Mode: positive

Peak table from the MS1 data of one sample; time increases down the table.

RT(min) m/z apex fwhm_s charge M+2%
15.42 494.475 2.6e1 7 - -
15.42 637.651 2.4e1 7 - -
15.42 549.517 2.3e1 5 - -
15.42 612.551 1.9e1 5 - -
15.42 244.889 1.9e1 4 - -
15.42 631.617 1.9e1 7 - -
15.42 572.522 2.8e1 10 - -
15.42 625.667 1.4e1 5 - -
15.42 519.473 1.2e1 4 - -
15.42 451.802 1.2e1 8 - -
15.43 510.509 4.2e1 27 - -
15.43 508.490 3.0e1 4 - -
15.43 619.604 2.3e1 3 - -
15.43 661.651 1.8e1 5 - -
15.43 497.489 1.8e1 4 - -
15.43 102.508 1.2e1 4 - -
15.44 186.980 4.4e1 4 - -
15.44 577.553 2.8e1 8 - -
15.44 553.565 2.6e1 7 - -
15.44 523.510 2.0e1 3 - -
15.44 507.479 1.8e1 11 - -
15.44 702.691 1.7e1 5 - -
15.44 102.133 1.6e1 6 - -
15.44 726.687 1.2e1 6 - -
15.44 543.203 1.2e1 4 - -
15.45 592.587 4.9e1 14 - -
15.45 620.614 3.8e1 4 - -
15.45 574.534 3.6e1 5 - -
15.45 512.526 3.3e1 10 - -
15.45 182.191 1.9e1 6 - -
15.45 156.994 1.8e1 14 - -
15.45 598.627 1.4e1 4 - -
15.46 554.567 4.1e1 5 1 -
15.46 256.922 2.2e1 3 - -
15.46 241.898 1.6e1 7 - -
15.46 619.466 1.4e1 4 - -
15.46 683.612 9.1e0 5 - -
15.47 652.680 2.5e1 5 - -
15.47 114.017 2.4e1 5 - -
15.47 547.510 1.8e1 4 - -
15.47 587.540 1.8e1 3 - -
15.47 625.645 1.8e1 4 - -
15.47 758.571 1.2e1 5 - -
15.47 453.795 3.5e1 9 - -
15.47 593.605 2.9e1 4 - -
15.47 520.492 2.6e1 13 - -
15.47 715.199 2.4e1 2 - -
15.47 532.501 2.3e1 4 - -
15.47 500.519 1.3e1 5 - -
15.47 101.968 1.3e1 3 - -
15.47 626.674 1.3e1 4 - -
15.47 228.202 1.2e1 6 - -
15.48 579.569 3.5e1 4 - -
15.48 680.695 2.6e1 3 - -
15.48 445.314 2.2e1 6 - -
15.48 528.554 1.5e1 6 - -
15.48 528.425 1.2e1 4 - -
15.49 588.558 4.2e1 18 1 -
15.49 558.512 2.2e1 6 - -
15.49 494.815 1.6e1 4 - -
15.49 530.483 1.4e1 9 - -
15.50 604.592 4.5e1 7 - -
15.50 664.682 3.1e1 8 - -
15.50 623.631 2.7e1 6 - -
15.50 514.532 1.8e1 6 - -
15.50 573.517 1.7e1 6 - -
15.50 535.519 1.6e1 2 - -
15.51 524.526 4.9e1 10 - -
15.51 512.516 4.3e1 4 - -
15.51 567.578 3.1e1 6 - -
15.51 484.492 2.3e1 4 - -
15.51 584.527 1.7e1 6 - -
15.51 207.026 9.3e0 7 - -
15.51 105.959 9.1e0 11 - -
15.52 594.605 4.5e1 8 - -
15.52 534.507 4.1e1 36 - -
15.52 596.617 3.6e1 5 - -
15.52 595.606 3.0e1 9 - -
15.52 498.510 2.8e1 5 - -
15.52 492.451 1.9e1 5 - -
15.52 706.723 1.5e1 3 - -
15.53 578.568 5.0e1 17 - -
15.53 284.918 2.9e1 6 - -
15.53 645.607 2.1e1 5 - -
15.53 487.380 1.2e1 5 - -
15.53 804.557 1.0e1 5 - -
15.53 596.605 4.9e1 5 - -
15.53 540.551 4.7e1 16 - -
15.53 608.617 4.6e1 14 - -
15.53 138.983 2.7e1 5 - -
15.53 699.645 1.5e1 4 - -
15.53 505.476 9.1e0 3 - -
15.53 784.595 9.1e0 4 - -
15.54 606.597 4.4e1 4 - -
15.54 636.651 4.4e1 9 - -
15.54 635.633 3.5e1 21 - -
15.54 565.557 3.3e1 6 - -
15.54 692.712 2.4e1 3 - -
15.54 637.636 2.3e1 10 - -
15.54 527.546 2.1e1 8 - -
15.54 401.302 1.9e1 7 - -
15.54 313.914 1.6e1 8 - -
15.54 167.990 1.3e1 10 - -
15.55 576.559 5.0e1 19 - -
15.55 560.530 4.5e1 3 - -
15.55 589.554 2.5e1 5 - -
15.55 541.561 1.9e1 7 - -
15.56 602.577 4.1e1 4 - -
15.56 146.986 3.6e1 17 - -
15.56 574.535 3.4e1 6 - -
15.56 674.668 3.0e1 6 - -
15.56 539.536 2.8e1 9 - -
15.56 686.664 2.2e1 9 - -
15.56 521.495 1.6e1 11 - -
15.56 561.513 1.6e1 3 - -
15.56 732.730 1.2e1 5 - -
15.57 662.661 4.2e1 15 - -
15.57 648.655 4.1e1 6 - -
15.57 644.611 3.1e1 5 - -
15.57 549.526 3.0e1 5 - -
15.57 619.594 2.7e1 6 - -
15.57 688.673 2.5e1 9 - -
15.57 647.634 2.0e1 4 - -
15.57 556.594 1.9e1 3 - -
15.57 598.510 1.9e1 4 - -
15.57 716.703 1.9e1 5 - -
15.57 100.960 1.8e1 8 - -
15.57 570.488 1.8e1 6 - -
15.57 468.475 1.6e1 4 - -
15.57 256.923 1.4e1 4 - -
15.58 507.278 4.6e1 4 - -
15.58 624.639 3.7e1 7 - -
15.58 593.592 3.1e1 5 - -
15.58 621.616 3.1e1 6 - -
15.58 546.511 3.0e1 15 - -
15.58 652.660 2.9e1 4 - -
15.58 101.013 2.3e1 12 - -
15.58 629.579 2.1e1 4 - -
15.58 643.603 2.0e1 6 - -
15.58 509.495 1.9e1 7 - -
15.58 583.615 1.8e1 3 - -
15.58 679.704 1.5e1 3 - -
15.58 622.634 4.9e1 13 - -
15.58 609.612 3.3e1 7 - -
15.58 520.498 2.9e1 6 - -
15.58 678.688 2.9e1 5 - -
15.59 548.523 4.6e1 11 - -
15.59 572.521 2.7e1 3 - -
15.59 498.509 2.7e1 4 - -
15.59 577.555 2.6e1 4 - -
15.59 547.501 2.2e1 4 - -
15.59 665.677 1.6e1 4 - -
15.59 569.583 1.5e1 4 - -
15.59 544.485 1.4e1 5 - -
15.60 284.919 3.7e1 7 - -
15.60 511.500 2.1e1 9 - -
15.60 514.534 1.6e1 3 - -
15.61 624.650 4.1e1 11 - -
15.61 658.629 3.4e1 5 - -
15.61 663.676 2.0e1 6 - -
15.62 186.984 3.9e1 10 - -
15.62 582.604 3.8e1 8 - -
15.62 579.575 2.9e1 5 - -
15.62 453.789 2.2e1 8 - -
15.62 495.478 1.7e1 6 - -
15.62 442.459 1.0e1 3 - -
15.63 646.643 4.4e1 9 - -
15.63 588.552 4.0e1 12 - -
15.63 638.656 3.6e1 4 - -
15.63 674.652 3.6e1 4 - -
15.63 508.491 3.4e1 19 - -
15.63 551.528 3.3e1 3 - -
15.63 556.573 2.8e1 9 - -
15.63 702.687 2.3e1 5 - -
15.63 528.548 2.2e1 6 - -
15.63 657.621 2.0e1 4 - -
15.63 714.702 1.9e1 4 - -
15.63 518.486 1.6e1 7 - -
15.63 585.509 1.1e1 4 - -
15.63 125.972 1.1e1 3 - -
15.63 839.583 1.1e1 5 - -
15.64 605.583 3.9e1 11 - -
15.64 650.660 3.8e1 14 - -
15.64 553.556 3.6e1 8 - -
15.64 567.570 3.4e1 9 - -
15.64 593.573 3.1e1 4 - -
15.64 496.497 3.1e1 3 1 -
15.64 138.981 2.3e1 7 - -
15.64 101.010 2.0e1 6 - -
15.64 714.674 1.8e1 5 - -
15.64 784.572 1.7e1 3 - -
15.64 492.459 1.4e1 3 - -
15.64 606.605 4.8e1 6 - -
15.64 591.573 4.1e1 7 - -
15.64 630.600 3.6e1 9 - -
15.64 581.589 3.6e1 8 - -
15.64 586.536 2.6e1 20 - -
15.64 692.685 2.5e1 7 - -
15.64 521.481 2.2e1 7 - -
15.64 244.898 1.5e1 5 - -
15.64 286.920 1.4e1 8 - -
15.64 730.725 1.3e1 5 - -
15.65 576.563 4.3e1 5 - -
15.65 596.620 4.0e1 6 - -
15.65 482.475 2.4e1 4 - -
15.65 480.464 2.2e1 13 - -
15.65 544.501 1.7e1 3 - -
15.65 509.489 1.4e1 4 - -
15.65 341.273 1.2e1 5 - -
15.66 648.648 4.9e1 4 - -
15.66 582.596 3.7e1 4 - -
15.66 616.583 3.4e1 10 - -
15.66 631.608 2.9e1 5 - -
15.66 429.419 2.5e1 5 - -
15.66 591.564 2.4e1 5 - -
15.66 357.263 1.8e1 8 - -
15.66 399.308 1.4e1 4 - -
15.67 568.582 4.8e1 11 - -
15.67 579.568 3.7e1 4 - -
15.67 507.286 3.1e1 4 - -
15.67 670.636 2.4e1 15 - -
15.67 575.535 2.3e1 5 - -
15.67 555.576 2.2e1 8 - -
15.67 716.709 2.1e1 4 - -
15.67 598.635 2.0e1 6 - -
15.67 570.600 1.8e1 4 - -
15.67 659.630 1.7e1 3 - -
15.67 601.569 1.5e1 6 - -
15.67 466.445 1.3e1 6 - -
15.67 401.299 1.3e1 4 - -
15.67 486.516 1.2e1 7 - -
15.67 504.472 1.1e1 6 - -
15.67 695.722 1.0e1 4 - -
15.68 632.628 4.6e1 5 - -
15.68 646.630 4.4e1 11 1 -
15.68 605.591 4.0e1 4 - -
15.68 607.605 3.7e1 21 - -
15.68 506.480 2.0e1 10 - -
15.68 928.242 1.6e1 6 - -
15.69 622.625 5.0e1 7 - -
15.69 651.662 2.7e1 7 - -
15.69 583.608 2.5e1 11 - -
15.69 494.476 2.3e1 11 - -
15.69 453.792 2.0e1 6 - -
15.69 627.566 1.2e1 5 - -
15.69 751.530 1.1e1 7 - -
15.69 629.589 2.6e1 7 - -
15.69 688.682 2.5e1 8 - -
15.69 101.967 1.1e1 8 - -
15.70 524.519 5.3e1 13 - -
15.70 636.649 4.5e1 14 - -
15.70 660.646 3.9e1 9 - -
15.70 673.632 1.7e1 6 - -
15.71 634.635 5.2e1 29 - -
15.71 602.574 4.0e1 10 - -
15.71 596.629 3.9e1 5 - -
15.71 631.602 2.2e1 5 - -
15.71 715.224 1.9e1 4 - -
15.71 543.484 1.0e1 6 - -
15.72 565.561 4.8e1 5 - -
15.72 589.548 3.2e1 8 - -
15.72 728.708 1.7e1 6 - -
15.72 715.209 1.5e1 3 - -
15.73 763.456 4.1e1 4 - -
15.73 664.678 3.5e1 3 - -
15.73 714.485 3.1e1 5 - -
15.73 649.661 2.9e1 6 - -
15.73 625.647 2.8e1 4 - -
15.73 674.460 2.2e1 9 - -
15.73 705.706 1.5e1 7 - -
15.73 699.651 1.3e1 5 - -
15.73 136.026 1.3e1 8 - -
15.73 167.995 1.2e1 7 - -
15.73 499.513 1.2e1 5 - -
15.74 562.535 5.2e1 4 - -
15.74 610.635 5.0e1 20 - -
15.74 146.985 3.5e1 5 - -
15.74 650.675 3.0e1 3 - -
15.74 690.691 2.9e1 7 - -
15.74 600.550 2.9e1 10 - -
15.74 686.676 2.5e1 4 - -
15.74 679.677 2.2e1 5 - -
15.74 684.665 1.8e1 5 - -
15.74 527.545 1.4e1 6 - -
15.74 113.969 1.1e1 5 - -
15.74 526.436 1.1e1 4 - -
15.75 582.609 3.7e1 4 - -
15.75 644.623 3.2e1 5 - -
15.75 692.704 2.8e1 3 - -
15.75 284.920 2.8e1 10 - -
15.75 572.524 2.7e1 5 - -
15.75 482.472 2.4e1 7 - -
15.75 702.705 2.2e1 4 - -
15.75 698.649 1.8e1 8 - -
15.75 149.028 1.5e1 13 - -
15.75 440.364 1.2e1 4 - -
15.75 648.656 4.9e1 5 - -
15.75 662.656 3.6e1 9 - -
15.75 666.682 3.4e1 6 - -
15.75 577.553 3.2e1 10 - -
15.75 520.495 2.7e1 5 - -
15.75 532.494 2.6e1 13 - -
15.75 617.596 2.5e1 4 - -
15.75 103.961 2.1e1 14 - -
15.75 584.504 1.6e1 5 - -
15.75 715.472 1.0e1 5 - -
15.76 609.617 3.3e1 10 - -
15.76 623.642 3.1e1 9 - -
15.76 642.600 2.9e1 5 - -
15.76 512.516 2.9e1 5 - -
15.76 670.654 2.5e1 3 - -
15.76 504.451 1.4e1 4 - -
15.76 716.204 1.4e1 12 - -
15.77 548.521 4.2e1 9 - -
15.77 665.685 3.2e1 3 - -
15.77 937.586 2.6e1 6 - -
15.77 136.029 1.8e1 3 - -
15.77 383.369 1.7e1 5 - -
15.77 335.283 1.1e1 5 - -
15.77 117.968 1.1e1 5 - -
15.78 588.560 4.9e1 12 - -
15.78 548.532 4.7e1 10 - -
15.78 602.567 4.5e1 8 - -
15.78 574.549 3.4e1 6 - -
15.78 635.643 3.1e1 5 - -
15.78 512.415 1.7e1 5 - -
15.79 549.528 3.9e1 4 - -
15.79 563.538 3.5e1 9 - -
15.79 553.565 3.1e1 12 - -
15.79 138.985 1.9e1 3 - -
15.79 514.528 1.7e1 7 - -
15.79 487.369 1.6e1 5 - -
15.79 399.311 1.6e1 5 - -
15.79 730.724 1.5e1 3 - -
15.79 685.652 1.4e1 4 - -
15.80 142.996 3.2e1 7 - -
15.80 223.996 3.2e1 21 - -
15.80 482.462 3.0e1 4 - -
15.80 704.703 2.8e1 5 - -
15.80 705.697 2.5e1 7 - -
15.80 615.566 2.4e1 4 - -
15.80 384.354 3.8e1 3 - -
15.80 593.592 3.7e1 3 - -
15.80 714.493 3.4e1 4 - -
15.80 601.536 2.2e1 3 - -
15.80 511.509 1.7e1 12 - -
15.80 136.026 1.5e1 6 - -
15.80 398.232 1.4e1 5 - -
15.80 137.971 1.1e1 5 - -
15.80 356.199 1.1e1 4 - -
15.81 525.528 3.5e1 16 - -
15.81 413.279 2.5e1 4 - -
15.81 657.617 2.4e1 9 - -
15.81 598.628 2.4e1 5 - -
15.81 112.085 2.3e1 4 - -
15.81 541.563 1.8e1 10 - -
15.81 507.483 1.5e1 4 - -
15.81 273.173 1.3e1 3 - -
15.82 562.542 5.2e1 12 - -
15.82 674.669 3.8e1 14 1 92
15.82 644.612 3.6e1 10 - -
15.82 649.648 2.9e1 3 - -
15.82 715.209 2.7e1 5 - -
15.82 518.482 1.8e1 5 - -
15.82 689.676 1.5e1 4 - -
15.83 605.594 4.4e1 12 - -
15.83 646.633 4.2e1 4 - -
15.83 523.505 2.4e1 9 - -
15.83 937.604 1.7e1 5 - -
15.83 170.102 1.1e1 4 - -
15.84 660.645 4.2e1 8 - -
15.84 666.693 4.1e1 6 - -
15.84 589.558 3.1e1 4 - -
15.84 484.487 2.5e1 5 - -
15.84 726.685 2.1e1 5 - -
15.84 597.634 1.8e1 5 - -
15.84 720.752 1.5e1 6 - -
15.84 708.742 1.5e1 4 - -
15.84 932.639 1.4e1 4 - -
15.84 784.574 1.3e1 2 - -
15.85 548.528 4.4e1 6 - -
15.85 658.624 4.4e1 9 1 -
15.85 678.686 3.5e1 5 - -
15.85 407.344 2.5e1 7 1 -
15.85 547.502 2.4e1 4 - -
15.85 714.476 2.4e1 2 - -
15.85 399.317 1.9e1 3 - -
15.85 703.699 1.8e1 6 - -
15.85 495.479 1.7e1 12 - -
15.85 513.523 1.4e1 3 - -
15.86 512.526 3.5e1 13 - -
15.86 539.541 3.3e1 6 - -
15.86 595.612 3.3e1 4 - -
15.86 579.561 3.2e1 4 - -
15.86 496.493 3.1e1 3 - -
15.86 520.489 2.8e1 4 - -
15.86 674.443 2.6e1 11 - -
15.86 804.577 2.5e1 9 - -
15.86 650.661 4.6e1 6 1 -
15.86 700.666 2.2e1 5 - -
